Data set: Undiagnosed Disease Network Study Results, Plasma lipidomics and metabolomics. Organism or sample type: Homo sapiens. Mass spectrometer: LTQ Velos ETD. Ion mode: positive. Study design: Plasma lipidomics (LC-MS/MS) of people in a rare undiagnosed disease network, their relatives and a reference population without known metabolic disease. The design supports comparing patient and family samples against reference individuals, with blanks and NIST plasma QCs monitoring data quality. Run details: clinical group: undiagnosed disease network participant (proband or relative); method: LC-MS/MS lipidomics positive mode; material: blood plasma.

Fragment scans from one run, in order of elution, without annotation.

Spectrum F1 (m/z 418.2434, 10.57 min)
Mass, Intensity
111.0735, 41
123.1250, 103
127.1241, 98
149.1097, 34
181.1062, 34
189.1022, 34
195.1641, 36
205.1334, 30
233.1921, 46
263.1904, 33
271.2305, 34
275.2389, 110
287.0018, 49
289.1662, 38
295.1658, 30
303.3607, 35
305.2848, 33
309.2855, 30
319.2888, 90
321.2946, 31
331.2135, 102
345.1102, 41
355.4002, 31
357.2509, 44
359.2526, 222
361.2138, 114
363.1749, 243
373.2283, 90
375.2757, 79
383.2226, 128
384.2319, 78
391.3624, 49
400.3637, 66
401.2834, 999
402.2758, 361
410.7680, 30

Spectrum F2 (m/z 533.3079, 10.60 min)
Mass, Intensity
213.2056, 36
271.0279, 34
293.1062, 32
317.2065, 40
319.0482, 36
329.2534, 32
331.1550, 41
333.2965, 35
335.2494, 32
343.2179, 61
345.1790, 74
359.1860, 35
360.2045, 33
361.1959, 36
389.2658, 41
401.1529, 61
403.2745, 160
417.1871, 83
419.2624, 58
433.4265, 66
435.2795, 37
445.3098, 100
459.3551, 70
471.3298, 46
473.2271, 219
474.1469, 84
475.1754, 199
487.4071, 93
488.5911, 68
489.4660, 63
497.3310, 95
498.3736, 87
515.3618, 999
516.3900, 311
522.0187, 68
524.8823, 396

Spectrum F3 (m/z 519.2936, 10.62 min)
Mass, Intensity
123.1222, 64
181.1294, 50
253.2325, 49
263.2991, 48
280.3009, 97
303.2455, 47
307.3607, 43
327.2735, 46
331.3008, 41
349.2582, 65
387.2208, 94
389.3538, 143
399.2672, 42
403.2610, 64
405.3489, 74
417.3625, 62
419.3825, 92
431.3802, 149
443.4806, 51
445.2533, 66
448.2106, 42
457.4213, 100
459.2365, 331
460.2336, 45
461.3128, 202
463.2834, 402
473.4287, 81
474.4190, 42
475.3643, 134
483.2389, 93
484.2729, 109
501.3993, 999
502.3386, 352
510.4027, 83
511.1409, 43
513.2952, 47

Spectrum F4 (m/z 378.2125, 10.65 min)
Mass, Intensity
85.1089, 54
97.0421, 149
98.9996, 172
101.0908, 69
111.0895, 108
113.1148, 171
114.0623, 500
115.1111, 130
123.0887, 138
124.9826, 37
137.1225, 47
141.1017, 89
142.0477, 32
155.0735, 32
157.0981, 167
159.0553, 30
165.0307, 52
191.1370, 41
220.2194, 32
231.1844, 39
248.1863, 153
279.9491, 29
290.3510, 57
311.1840, 36
315.3073, 27
318.1323, 166
320.3589, 40
326.9929, 28
332.3486, 40
343.0602, 39
348.2915, 33
349.1487, 29
359.6734, 121
360.3293, 390
361.2773, 304
378.2159, 999

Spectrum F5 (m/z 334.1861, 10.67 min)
Mass, Intensity
97.1182, 144
101.0521, 201
111.1267, 100
113.0722, 76
115.1302, 156
123.1125, 97
131.0934, 38
141.0725, 44
145.1028, 38
149.0861, 77
151.1963, 32
155.0892, 47
157.0753, 232
167.0622, 108
169.1971, 285
171.1420, 187
183.1309, 48
193.1152, 41
198.2430, 34
199.2183, 40
204.1137, 96
215.1537, 107
238.2382, 52
243.1046, 48
250.2085, 43
257.2108, 58
260.1530, 58
267.0746, 55
274.1811, 130
277.1825, 43
288.2582, 35
290.2075, 36
299.1642, 220
306.1865, 54
316.1485, 337
317.2084, 999

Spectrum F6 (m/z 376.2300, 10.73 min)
Mass, Intensity
97.0905, 128
99.0324, 378
101.0709, 56
109.1136, 48
111.1265, 88
123.1661, 79
125.1590, 32
127.1460, 46
139.1640, 31
141.1530, 57
153.1381, 29
155.2048, 59
157.0874, 542
167.1550, 33
169.1143, 79
171.1148, 41
183.1302, 42
207.0638, 27
215.0898, 26
271.2610, 35
289.2756, 44
299.1938, 76
301.1365, 62
305.2220, 26
313.3217, 38
316.3213, 115
317.2317, 38
319.2359, 29
330.2910, 32
331.2828, 37
332.2663, 28
340.3800, 50
341.1824, 354
357.3673, 51
358.3932, 353
359.2056, 999

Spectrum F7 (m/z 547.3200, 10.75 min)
Mass, Intensity
267.1508, 66
269.1589, 65
303.2167, 56
313.2076, 59
319.3014, 52
327.2426, 50
340.8839, 48
345.2495, 55
347.3556, 53
375.3755, 54
391.3691, 43
399.3809, 54
403.3145, 74
415.2316, 69
416.2201, 45
417.3145, 377
428.4272, 70
431.4109, 61
433.3167, 72
443.3785, 54
459.2011, 145
470.5638, 66
471.4686, 79
473.3625, 92
487.2574, 231
488.3940, 53
489.3544, 195
501.5032, 80
503.2342, 127
511.3438, 182
512.3566, 189
515.4984, 43
528.6603, 224
529.4849, 999
530.3452, 620
538.7592, 152

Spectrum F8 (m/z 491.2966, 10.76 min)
Mass, Intensity
109.0674, 58
111.0976, 95
112.9550, 138
115.0650, 102
123.0031, 193
125.0576, 58
127.0084, 47
137.0816, 76
155.0635, 89
156.9919, 204
169.1086, 68
171.0422, 65
230.9700, 53
248.0771, 73
251.1013, 48
316.9695, 51
345.1935, 67
360.3570, 50
362.1907, 320
403.3026, 74
404.0580, 101
415.2672, 75
417.2482, 111
425.2918, 56
430.3339, 70
432.2914, 380
434.3680, 129
447.3778, 122
456.4502, 110
457.2985, 164
464.3717, 47
473.5324, 403
474.3635, 999
475.1749, 920
475.9843, 59
483.5409, 196

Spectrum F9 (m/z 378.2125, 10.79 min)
Mass, Intensity
95.1072, 161
97.1213, 311
99.0401, 634
101.1148, 282
111.1435, 250
113.1166, 315
114.0143, 744
115.0493, 347
121.1571, 80
123.1079, 334
125.1149, 91
137.0420, 114
139.1308, 73
141.1038, 225
142.1839, 207
153.0250, 68
155.0663, 112
157.1264, 389
169.1496, 75
171.1426, 145
180.8441, 69
193.0299, 63
194.9258, 93
213.0787, 88
231.1486, 185
248.1906, 308
290.2882, 130
318.2718, 202
328.8545, 74
332.3259, 68
342.2397, 90
343.2104, 189
359.3543, 103
360.2753, 999
361.1980, 813
362.9716, 73

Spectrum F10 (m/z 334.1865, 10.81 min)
Mass, Intensity
97.0747, 311
99.1048, 121
101.1194, 271
109.1376, 166
111.1152, 82
113.0759, 96
115.1101, 163
123.1444, 83
125.0362, 32
131.1512, 32
136.1419, 66
141.1678, 84
149.1684, 97
155.2025, 77
169.1663, 170
171.2096, 247
183.1998, 32
187.1001, 34
204.1753, 64
215.0077, 76
243.1237, 32
246.1794, 44
257.2401, 54
260.2064, 48
270.3024, 44
271.2010, 32
274.2589, 138
276.2515, 72
288.3155, 35
292.1064, 51
293.2200, 35
299.1155, 249
306.3597, 91
316.2087, 725
317.2397, 999
318.2544, 42

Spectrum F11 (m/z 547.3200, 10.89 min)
Mass, Intensity
177.1693, 39
181.0561, 51
265.1916, 42
283.1915, 33
317.1973, 35
343.2388, 45
359.1547, 45
361.3560, 36
385.2672, 61
403.3214, 55
415.3005, 48
417.2993, 195
427.2642, 44
433.2557, 74
445.3643, 35
447.3048, 69
449.0555, 42
457.3476, 39
459.1918, 125
471.3146, 58
473.3508, 73
475.2803, 51
485.3878, 42
487.3140, 241
488.4216, 42
489.3943, 151
501.4867, 58
503.2408, 96
505.2295, 39
511.3791, 111
512.3589, 129
528.4704, 135
529.4214, 999
530.3614, 553
538.3377, 47
538.9981, 59

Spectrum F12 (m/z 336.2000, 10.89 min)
Mass, Intensity
95.0886, 230
97.1233, 235
99.8654, 352
101.0593, 412
109.1020, 290
115.0750, 312
123.0801, 634
128.1674, 293
145.0469, 291
150.9683, 227
162.1277, 317
164.1069, 469
168.2169, 271
189.2139, 289
206.0336, 260
211.2032, 287
222.1468, 393
258.7764, 257
317.0549, 289
318.1586, 235
318.2081, 999

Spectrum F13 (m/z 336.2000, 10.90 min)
Mass, Intensity
97.1239, 151
109.1126, 45
111.1045, 54
113.0639, 57
115.1558, 57
121.0813, 32
141.1083, 39
145.1141, 60
153.1281, 44
164.1322, 39
165.2119, 40
169.1698, 38
176.2299, 29
192.1345, 51
195.7685, 26
206.1635, 66
218.2095, 58
222.1403, 143
231.2812, 37
236.2255, 41
238.1555, 25
261.2545, 36
273.1258, 29
276.2649, 189
277.0572, 25
278.3358, 82
279.1283, 40
285.2888, 66
286.3048, 28
290.2465, 77
292.1436, 89
294.2869, 48
300.3319, 187
308.2977, 49
318.2743, 999
319.2398, 483

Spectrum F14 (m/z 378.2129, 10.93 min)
Mass, Intensity
85.0312, 120
93.0925, 90
97.1337, 367
113.1146, 304
114.1330, 593
115.0044, 471
123.0744, 591
124.0875, 89
125.1473, 109
141.0926, 303
143.1368, 114
155.0960, 122
157.1636, 462
159.0483, 266
163.0967, 74
171.2192, 105
191.1161, 89
195.2176, 98
207.2192, 74
230.8550, 131
248.2111, 328
265.1695, 87
276.1976, 81
280.2400, 77
290.1369, 100
318.2878, 387
319.1634, 83
320.1666, 146
322.1944, 98
333.8743, 106
336.2809, 98
342.1276, 139
343.1881, 109
359.4178, 90
360.3080, 999
361.2407, 977

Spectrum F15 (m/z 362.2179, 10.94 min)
Mass, Intensity
95.0423, 47
97.0182, 141
99.1120, 268
101.1185, 108
109.1259, 42
111.0609, 103
113.0517, 249
123.1086, 62
125.0465, 26
133.1523, 30
137.0847, 25
141.1102, 41
151.1161, 23
157.1104, 219
160.0327, 30
181.1316, 80
185.2126, 28
215.1322, 51
232.2713, 63
243.1880, 48
260.2215, 53
271.1549, 25
275.2309, 28
287.1118, 44
295.2954, 28
299.2002, 24
300.2654, 29
302.2595, 69
303.1616, 38
315.9969, 38
317.0754, 51
320.2591, 28
327.2354, 122
334.3732, 54
344.2386, 321
345.1893, 999

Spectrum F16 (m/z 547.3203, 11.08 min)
Mass, Intensity
133.1715, 33
181.0275, 32
301.1137, 40
303.2632, 33
305.2172, 43
321.2239, 31
327.2386, 31
328.2549, 33
343.1865, 36
356.2270, 33
357.3293, 31
359.2505, 69
361.3590, 34
373.1923, 43
377.3012, 44
387.2376, 36
403.2936, 41
417.2839, 222
433.2847, 56
447.4423, 66
457.4947, 40
459.2844, 110
471.3744, 44
473.3441, 45
485.3759, 82
487.2658, 241
489.3041, 116
501.3947, 99
503.1231, 141
511.3775, 103
512.2627, 81
515.2775, 39
528.5568, 169
529.4875, 999
530.3445, 344
538.3098, 49

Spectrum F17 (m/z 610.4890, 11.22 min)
Mass, Intensity
311.3277, 259
592.8524, 111
593.5034, 999

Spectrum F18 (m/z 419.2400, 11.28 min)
Mass, Intensity
123.0539, 44
127.0984, 47
149.1602, 34
180.2225, 180
181.1933, 94
191.1389, 31
195.2323, 114
235.1132, 41
249.1559, 31
261.1734, 47
271.2374, 33
275.2724, 104
289.2744, 66
305.2266, 35
313.2707, 44
317.3201, 30
319.2855, 69
321.2140, 36
331.3918, 137
341.3347, 37
342.3509, 57
343.3530, 35
345.2473, 71
359.3952, 592
361.3561, 103
363.2290, 137
373.3310, 84
375.3379, 97
377.3505, 86
378.4041, 55
383.4035, 85
384.3358, 89
387.4212, 170
391.4731, 47
401.2650, 999
402.2956, 278

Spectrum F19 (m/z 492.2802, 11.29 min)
Mass, Intensity
109.0547, 63
111.1252, 62
113.0199, 110
115.0825, 93
123.1200, 177
125.1394, 61
131.0929, 62
137.1481, 59
141.1337, 68
151.0227, 60
155.1077, 65
157.0186, 246
173.1393, 57
181.2018, 58
213.1343, 61
231.1574, 62
319.2176, 63
321.2436, 59
362.1963, 377
403.2795, 109
404.3157, 95
415.1585, 82
417.0696, 89
430.4279, 63
432.2223, 335
434.4248, 121
439.3455, 81
446.5347, 80
447.4469, 69
448.1984, 80
456.3645, 121
457.3176, 219
473.3364, 225
474.4076, 999
475.2284, 860
483.6593, 180

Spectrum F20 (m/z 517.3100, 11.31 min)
Mass, Intensity
123.0832, 79
197.1015, 62
211.1757, 93
237.0505, 60
251.0729, 71
253.1128, 55
255.1602, 183
269.1478, 73
271.1019, 97
311.1548, 111
313.1900, 114
317.0846, 61
327.1702, 145
329.2391, 73
345.2074, 76
385.2076, 169
387.2706, 277
389.3328, 59
397.2820, 61
399.2919, 62
401.2776, 71
417.2343, 56
429.3227, 185
440.3083, 76
441.3523, 93
443.4153, 103
457.3259, 271
458.4461, 297
459.2999, 291
471.3339, 68
473.2789, 166
474.4479, 67
481.2489, 116
482.3249, 133
499.2870, 999
500.2375, 466

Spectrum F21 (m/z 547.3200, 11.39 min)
Mass, Intensity
237.1026, 40
267.2310, 46
341.0912, 37
343.2507, 43
357.2346, 58
359.0285, 78
375.3344, 41
377.3474, 47
387.2522, 51
399.2859, 45
401.3920, 39
403.3114, 45
415.3238, 41
417.2523, 284
419.4791, 37
431.2715, 45
433.3611, 67
443.3370, 61
447.3920, 74
459.2998, 143
471.2705, 73
473.3246, 96
475.5511, 57
485.3496, 101
486.5598, 44
487.3235, 239
488.3676, 57
489.3761, 134
501.5200, 72
503.2206, 173
506.4886, 44
511.5098, 79
512.4157, 108
528.6462, 290
529.5001, 999
530.3789, 317

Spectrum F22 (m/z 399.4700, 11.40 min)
Mass, Intensity
98.9840, 55
101.0960, 91
101.1322, 13
111.0440, 18
123.0418, 74
124.9999, 28
137.0574, 41
143.0104, 151
165.0505, 18
181.0836, 49
183.0630, 35
191.1494, 12
193.0836, 21
195.1004, 39
199.0732, 999
209.0781, 40
211.0953, 26
225.0854, 23
239.0908, 19
243.0992, 37
255.1168, 23
261.1313, 18
267.1201, 74
296.2951, 40
299.1622, 307
311.1468, 44
353.3181, 33
381.3177, 44
385.2436, 13

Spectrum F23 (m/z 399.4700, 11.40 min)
Mass, Intensity
123.1053, 11
137.0807, 11
181.1772, 12
195.1639, 16
199.0414, 149
209.0559, 11
225.1436, 11
237.1203, 11
239.2755, 10
255.1711, 23
267.1066, 25
269.1006, 27
283.2731, 13
295.1197, 12
299.1759, 999
300.1236, 21
311.2296, 54
325.2484, 21
339.2351, 26
353.3073, 33
355.2290, 15
363.2590, 12
376.4051, 15
381.2363, 113
382.2983, 16

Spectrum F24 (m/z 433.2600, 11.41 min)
Mass, Intensity
141.1835, 38
207.1760, 34
231.2832, 36
259.2298, 35
263.1550, 51
265.2376, 34
275.2629, 45
289.2834, 34
303.2557, 95
311.3145, 55
312.3611, 59
313.3259, 99
319.1800, 69
321.1470, 74
323.0450, 64
329.2123, 33
331.3811, 53
333.3564, 56
345.1972, 107
356.3846, 76
357.3098, 39
361.1357, 35
371.3862, 38
373.2498, 265
375.3328, 125
382.2749, 34
387.2860, 45
389.1971, 72
391.3997, 64
392.3828, 94
397.3842, 117
398.2202, 94
414.4702, 66
415.3417, 999
416.2500, 823
425.0416, 37

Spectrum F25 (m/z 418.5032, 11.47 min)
Mass, Intensity
99.1269, 108
111.0961, 45
113.1223, 55
123.1427, 53
139.1574, 30
149.1944, 44
153.1715, 37
157.1773, 104
169.1940, 38
191.0803, 32
212.8987, 32
225.1899, 31
231.2794, 39
243.1757, 67
249.1779, 30
261.1736, 40
263.2976, 32
265.3261, 33
287.2538, 45
289.1090, 38
313.2360, 30
330.1953, 43
331.3493, 91
341.2817, 80
345.0086, 55
359.4242, 738
367.1922, 44
373.2941, 73
375.2769, 33
376.4366, 411
377.4553, 230
381.7431, 37
383.1924, 240
390.4589, 30
400.3616, 211
401.2509, 999

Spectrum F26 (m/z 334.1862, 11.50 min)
Mass, Intensity
99.0465, 207
101.0352, 236
109.0066, 175
111.1136, 92
113.0423, 179
115.1023, 160
123.1539, 174
125.1117, 48
127.1618, 61
129.1039, 61
139.0341, 50
142.9279, 84
149.0894, 135
157.0695, 107
167.1869, 142
171.1723, 207
185.1177, 53
187.1581, 78
202.9969, 45
204.0940, 167
215.1253, 83
220.1971, 64
238.2197, 51
239.2880, 58
248.2088, 44
257.2470, 61
264.2622, 45
271.3044, 51
272.3217, 55
274.2681, 123
289.2626, 64
298.2010, 86
299.0900, 157
306.2375, 46
316.1864, 720
317.1429, 999

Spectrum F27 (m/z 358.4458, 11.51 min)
Mass, Intensity
91.0278, 62
92.0673, 999
93.1149, 65
95.0850, 83
214.7725, 69
237.2711, 67
244.7747, 64
262.7368, 84
283.8779, 62
322.2412, 89
329.7732, 76
351.2484, 74

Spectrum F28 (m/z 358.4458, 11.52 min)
Mass, Intensity
92.0684, 762
99.1387, 34
111.0609, 43
113.1528, 46
180.1598, 34
197.1255, 35
213.2638, 37
215.1806, 46
225.1531, 40
227.1341, 63
241.1587, 34
253.1408, 40
255.3020, 67
261.1498, 41
269.3141, 178
270.2366, 127
271.2838, 102
281.2512, 64
283.1612, 42
285.1466, 34
297.2515, 58
298.1331, 80
299.2156, 127
300.1573, 47
305.1511, 40
313.2539, 198
313.9908, 34
315.1411, 50
317.0518, 56
322.3661, 144
323.2074, 188
326.4048, 341
328.2850, 37
330.9771, 51
340.2007, 308
341.1898, 999

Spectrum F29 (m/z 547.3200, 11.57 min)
Mass, Intensity
183.0478, 52
269.1659, 61
302.9709, 74
321.2900, 56
343.2585, 69
347.2223, 63
357.1677, 64
363.3537, 53
365.1141, 69
373.2653, 75
377.2880, 58
405.2908, 63
413.2357, 55
416.4114, 55
417.2654, 272
419.2413, 59
433.4013, 86
445.2537, 62
447.3789, 107
453.3718, 57
459.3120, 157
471.2616, 84
473.3297, 69
485.4507, 62
487.2371, 351
488.3676, 61
489.3450, 178
501.3240, 91
502.3462, 65
503.3044, 145
511.3555, 149
512.2928, 130
528.5765, 286
529.4491, 999
530.3256, 650
538.6384, 55

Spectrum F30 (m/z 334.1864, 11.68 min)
Mass, Intensity
97.1312, 175
99.1162, 123
101.0403, 263
109.0520, 143
111.1501, 125
113.0419, 154
115.1158, 122
123.1205, 132
124.1348, 52
131.1137, 88
139.0435, 64
141.1417, 54
149.0667, 104
153.1538, 44
155.1307, 73
156.9231, 111
163.1819, 64
164.2149, 44
167.0197, 103
169.2042, 242
171.0155, 244
179.2094, 51
183.1045, 40
185.2025, 69
187.1450, 44
203.1659, 55
204.1755, 63
215.1487, 231
271.1501, 57
274.3186, 184
290.0833, 51
291.1234, 59
298.1556, 65
299.2624, 191
316.2166, 398
317.1201, 999

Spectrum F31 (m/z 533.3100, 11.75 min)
Mass, Intensity
211.1488, 46
255.1113, 94
277.2800, 45
317.3057, 49
327.2555, 63
343.1841, 105
345.2437, 51
347.2601, 46
349.1780, 66
387.2982, 63
401.3925, 62
403.2571, 196
415.7263, 49
417.1402, 58
419.2654, 49
421.4043, 55
429.3419, 51
431.3082, 76
433.1796, 65
445.3425, 134
457.3081, 72
459.2498, 77
461.2121, 46
471.3158, 88
473.4272, 379
474.7726, 75
475.4103, 208
487.3803, 104
489.2796, 157
491.3716, 59
497.3435, 126
498.3460, 114
515.2723, 999
516.2015, 398
521.6491, 52
524.8424, 416

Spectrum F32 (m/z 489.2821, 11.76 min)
Mass, Intensity
123.1368, 40
181.1564, 49
227.1204, 63
245.2042, 46
255.0948, 59
265.0671, 54
267.2179, 51
281.2024, 67
283.2462, 56
293.2881, 56
317.1045, 569
329.2778, 52
335.2247, 88
357.1645, 47
359.3038, 147
375.4023, 75
377.1124, 840
387.2658, 48
389.3116, 60
401.2023, 277
407.3365, 43
412.2933, 40
413.2795, 47
415.2733, 90
429.1391, 326
431.3140, 223
433.2558, 51
443.3352, 50
445.2443, 105
453.3527, 137
454.3036, 116
471.2869, 999
472.3275, 539
477.9200, 56
479.9410, 59
480.9051, 548

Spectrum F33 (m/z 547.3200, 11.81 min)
Mass, Intensity
255.0849, 38
269.0699, 53
289.0619, 38
299.1468, 35
309.2487, 52
329.2125, 37
335.1696, 34
341.1499, 41
343.0885, 67
345.1150, 52
361.0902, 34
374.2489, 56
375.2709, 33
389.1677, 45
393.3458, 35
401.2652, 47
403.2645, 38
415.2852, 35
417.3094, 152
431.2816, 35
443.3900, 53
445.4216, 36
447.3253, 45
459.2572, 98
473.2737, 90
475.3765, 33
485.4044, 39
487.1992, 228
489.2244, 205
501.4159, 57
503.3834, 45
511.4617, 81
512.2945, 154
529.2278, 999
530.2046, 513
538.7103, 64

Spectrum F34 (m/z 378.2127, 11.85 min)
Mass, Intensity
95.0566, 140
97.1331, 569
99.0685, 769
109.1502, 137
113.1174, 440
114.0278, 184
115.1358, 401
123.1616, 255
131.1414, 147
139.0996, 174
141.1134, 197
142.1421, 102
149.1770, 77
155.1914, 98
157.0667, 427
171.1689, 110
195.1667, 116
203.1581, 96
208.1952, 92
220.1522, 109
221.1300, 77
231.0413, 105
248.1956, 332
264.2069, 80
295.2313, 106
302.1482, 87
317.3764, 79
318.2724, 121
319.2954, 80
320.1486, 129
327.1257, 89
334.3266, 119
343.2906, 263
360.3202, 999
361.2114, 868
363.1831, 91

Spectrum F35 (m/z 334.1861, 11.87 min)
Mass, Intensity
97.0674, 469
99.1025, 178
113.0922, 165
123.0764, 84
127.0883, 43
131.1364, 75
141.1317, 109
149.1285, 124
153.1729, 98
155.1095, 78
157.0092, 187
167.1677, 184
169.1420, 205
171.1874, 261
187.1690, 86
204.1769, 94
208.1538, 37
213.1625, 43
215.2051, 148
218.1342, 83
222.2036, 50
260.1148, 56
263.1718, 53
271.1678, 69
274.1591, 139
274.9894, 66
276.1390, 76
277.1461, 58
288.1996, 91
291.2230, 41
292.2645, 76
298.2739, 61
299.1092, 288
316.1865, 810
317.2440, 999
319.3522, 49

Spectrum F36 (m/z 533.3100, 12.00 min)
Mass, Intensity
211.1086, 44
255.1981, 57
269.1507, 44
281.3112, 48
289.2428, 40
293.0879, 44
311.2594, 59
321.3120, 41
329.3037, 51
343.2626, 61
345.1887, 42
347.1838, 62
359.1758, 51
377.2605, 43
381.2204, 39
389.2744, 59
391.3354, 43
401.2133, 40
403.2784, 179
419.1927, 69
433.3134, 72
439.2404, 43
445.2649, 171
457.3182, 77
459.2445, 59
471.2150, 58
473.2262, 261
474.0663, 62
475.1914, 308
487.5638, 83
489.1110, 127
497.4107, 185
498.2276, 121
515.2813, 999
516.2816, 296
524.8380, 449

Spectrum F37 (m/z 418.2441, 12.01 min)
Mass, Intensity
95.0874, 33
97.0641, 42
99.0434, 52
109.1022, 41
123.0799, 68
138.1266, 30
152.8115, 26
287.3553, 30
330.2067, 28
331.2972, 33
335.8293, 47
351.8569, 27
360.8394, 999
361.2387, 27
363.1473, 34
401.3070, 38

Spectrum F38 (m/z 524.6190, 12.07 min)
Mass, Intensity
133.0842, 36
134.0905, 49
136.1061, 16
137.1125, 23
163.0951, 23
163.1171, 217
164.1011, 34
164.1234, 706
165.1284, 26
173.0791, 20
174.0856, 19
184.0736, 25
190.1061, 13
191.0898, 17
191.1121, 39
192.0961, 51
192.1185, 53
204.0992, 24
205.1056, 507
206.1117, 999
207.1178, 244
223.1384, 11
224.1446, 630
225.1490, 33
492.5922, 21
505.6029, 51
506.6103, 45
524.6185, 23

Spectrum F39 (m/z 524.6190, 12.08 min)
Mass, Intensity
163.1578, 24
164.0784, 55
191.1700, 12
192.1679, 16
204.1654, 15
205.0793, 124
206.0990, 240
207.0933, 62
223.1505, 21
224.1257, 569
225.1056, 45
393.1600, 16
394.2806, 12
436.3523, 10
437.2721, 11
462.7741, 12
465.2824, 18
478.2998, 11
480.6596, 18
489.2711, 14
491.5740, 392
492.5706, 999
493.2169, 27
505.6609, 225
506.5912, 298
507.4072, 97
516.0153, 16

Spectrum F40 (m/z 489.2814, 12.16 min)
Mass, Intensity
123.0479, 71
191.1615, 42
211.0620, 46
255.0672, 49
281.1340, 47
283.0977, 79
316.2791, 59
317.1145, 599
325.0984, 63
327.1255, 56
335.1595, 90
341.2176, 93
346.3773, 46
357.0170, 48
359.1117, 182
361.2713, 55
373.2991, 46
377.0616, 799
401.3582, 111
413.3372, 77
415.3821, 81
427.4738, 65
429.2346, 173
430.1751, 44
431.1931, 140
443.3771, 102
445.2372, 100
447.3427, 46
453.3777, 200
454.4062, 98
457.2927, 45
461.2888, 77
470.3851, 93
471.2816, 999
472.2429, 475
480.8227, 623
